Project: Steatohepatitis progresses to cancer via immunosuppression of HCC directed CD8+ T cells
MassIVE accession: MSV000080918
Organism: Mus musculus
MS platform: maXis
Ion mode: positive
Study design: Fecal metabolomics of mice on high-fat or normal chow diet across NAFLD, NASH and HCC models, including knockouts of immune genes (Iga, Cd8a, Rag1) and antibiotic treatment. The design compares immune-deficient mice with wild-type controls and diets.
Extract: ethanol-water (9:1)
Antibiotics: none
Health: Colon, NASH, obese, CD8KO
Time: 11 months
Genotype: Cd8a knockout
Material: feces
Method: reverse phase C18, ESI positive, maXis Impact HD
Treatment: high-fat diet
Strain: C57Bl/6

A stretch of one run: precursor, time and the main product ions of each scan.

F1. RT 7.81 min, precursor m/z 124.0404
+ [0-5%] | 113.965
++++ [60-100%] | 124.040

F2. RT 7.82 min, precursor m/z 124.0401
++ [5-25%] | 97.032
++++ [60-100%] | 124.040

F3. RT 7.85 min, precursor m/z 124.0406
+ [0-5%] | 111.044
++ [5-25%] | 97.056	84.962
++++ [60-100%] | 124.040

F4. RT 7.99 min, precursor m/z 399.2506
++ [5-25%] | 101.098	143.010	379.312	300.163	339.259	375.098	118.092	397.350	121.106	214.128	339.225
+++ [25-60%] | 299.164	199.072
++++ [60-100%] | 399.254

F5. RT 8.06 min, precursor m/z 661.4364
+ [0-5%] | 247.073	582.717	339.287	219.063	529.265	589.453	628.255
++ [5-25%] | 230.159	389.178	161.038	184.153	371.173
+++ [25-60%] | 661.438
++++ [60-100%] | 229.154

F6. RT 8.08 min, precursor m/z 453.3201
++ [5-25%] | 451.304	451.365	450.365	159.116	319.279	132.100	135.114	173.060	397.263	161.136	213.084	271.207	432.783
++++ [60-100%] | 453.317

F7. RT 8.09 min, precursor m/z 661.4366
+ [0-5%] | 150.138	175.113	104.052	389.175
++ [5-25%] | 230.156	339.290	149.136	269.176	308.257	183.153	337.273	659.386
+++ [25-60%] | 661.439
++++ [60-100%] | 229.155

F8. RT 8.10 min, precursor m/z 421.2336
++ [5-25%] | 237.119	209.106	303.155	402.238	225.112	154.062
+++ [25-60%] | 419.246	251.117	327.278	223.166	146.981	419.318
++++ [60-100%] | 421.238	197.081

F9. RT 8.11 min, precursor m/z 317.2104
++ [5-25%] | 295.126	278.964	271.262	283.154	222.161	299.269	315.310	173.008	185.083	242.951	300.176	147.113	175.121
++++ [60-100%] | 317.208

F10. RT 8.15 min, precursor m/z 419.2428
++ [5-25%] | 123.118	251.130	223.174	121.102	181.086	275.127	191.066	198.093	321.141
+++ [25-60%] | 400.329	399.326	417.309
++++ [60-100%] | 197.080	419.246

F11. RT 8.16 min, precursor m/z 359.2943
++ [5-25%] | 195.140	177.165	177.126	223.175	167.111	95.087	249.185	341.278	149.130	209.152	135.120	310.315	217.163
++++ [60-100%] | 359.296

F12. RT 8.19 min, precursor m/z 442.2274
++ [5-25%] | 158.093	385.309	424.358	281.240	175.117	213.969	419.764	109.103	407.264	234.162	325.214	243.113	305.303
++++ [60-100%] | 442.228

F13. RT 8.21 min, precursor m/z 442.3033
+ [0-5%] | 424.246	95.077	158.092	391.732	439.311	174.070
++ [5-25%] | 165.092	97.104	261.219	357.224	168.014	253.138	339.219
++++ [60-100%] | 442.301

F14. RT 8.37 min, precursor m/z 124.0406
+ [0-5%] | 114.964
++ [5-25%] | 96.046
++++ [60-100%] | 124.041

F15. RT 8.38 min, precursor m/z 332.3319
+ [0-5%] | 177.166	199.149
++ [5-25%] | 239.236	240.269	313.276	195.015	241.278	91.058	330.185	330.337	153.055	246.090	100.126
++++ [60-100%] | 332.333

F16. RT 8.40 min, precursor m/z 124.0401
++ [5-25%] | 122.022
++++ [60-100%] | 124.040

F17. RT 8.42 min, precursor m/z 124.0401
++ [5-25%] | 75.014	106.044
++++ [60-100%] | 124.039

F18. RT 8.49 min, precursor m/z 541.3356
+ [0-5%] | 539.274	507.488	421.787	501.282	495.237	299.266	421.156	506.360	342.304	240.064
++ [5-25%] | 487.267	102.056	104.110
++++ [60-100%] | 541.334

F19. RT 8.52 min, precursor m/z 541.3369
+ [0-5%] | 291.233	184.070	524.368	127.031	477.253	539.441	137.096	301.022	339.226	341.302	233.115	313.177
++ [5-25%] | 487.272
++++ [60-100%] | 541.335

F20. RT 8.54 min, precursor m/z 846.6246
+ [0-5%] | 807.883	341.301	542.341	548.297	461.263	698.946	457.213
++ [5-25%] | 808.004	488.283	104.109	548.358
+++ [25-60%] | 487.282	547.357
++++ [60-100%] | 546.352

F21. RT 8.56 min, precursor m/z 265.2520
++ [5-25%] | 83.093	247.165	252.180	241.108	95.081	135.057	157.030	243.071	181.161	166.169	172.949	185.188
+++ [25-60%] | 247.242
++++ [60-100%] | 265.251

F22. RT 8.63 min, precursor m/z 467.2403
++ [5-25%] | 284.175	189.128	465.312	449.280	159.114	455.812	123.116	426.326
+++ [25-60%] | 425.299	450.344	285.183	149.097	283.172
++++ [60-100%] | 467.240

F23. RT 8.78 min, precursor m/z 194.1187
++ [5-25%] | 107.054	135.021	135.045	131.000	80.950	136.050	177.050	184.931	177.091
++++ [60-100%] | 194.119

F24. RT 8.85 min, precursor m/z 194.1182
++ [5-25%] | 166.123	98.976	170.943
+++ [25-60%] | 135.044
++++ [60-100%] | 194.120

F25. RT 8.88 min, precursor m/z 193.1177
++++ [60-100%] | 149.011	121.104	175.083	177.127	111.043

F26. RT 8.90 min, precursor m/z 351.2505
++ [5-25%] | 343.786	304.120	149.014	233.181	193.043	264.985	323.207	98.105	233.074	257.230	177.002	331.186
+++ [25-60%] | 184.075
++++ [60-100%] | 351.252

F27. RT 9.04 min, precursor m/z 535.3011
+ [0-5%] | 342.309	443.249	269.039	85.033	371.278	392.150	300.215	341.301	327.181
++ [5-25%] | 195.002	533.385	532.372	533.316
++++ [60-100%] | 535.303

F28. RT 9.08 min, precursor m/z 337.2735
++ [5-25%] | 95.092	335.245	261.075	150.103	105.074	335.321	297.278	317.227	137.124	279.225	120.091	206.125	211.103
++++ [60-100%] | 337.270

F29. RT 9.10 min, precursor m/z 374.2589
++ [5-25%] | 112.030	263.235	337.208	319.192	243.152	320.749	149.014	167.028	207.174	353.287	81.069	330.212	339.165
++++ [60-100%] | 374.259

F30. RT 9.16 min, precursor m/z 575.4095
++ [5-25%] | 573.384	555.396	148.005	377.321	572.404	243.203	255.217	412.783	132.833	538.347	143.072	205.123	452.369
++++ [60-100%] | 575.413
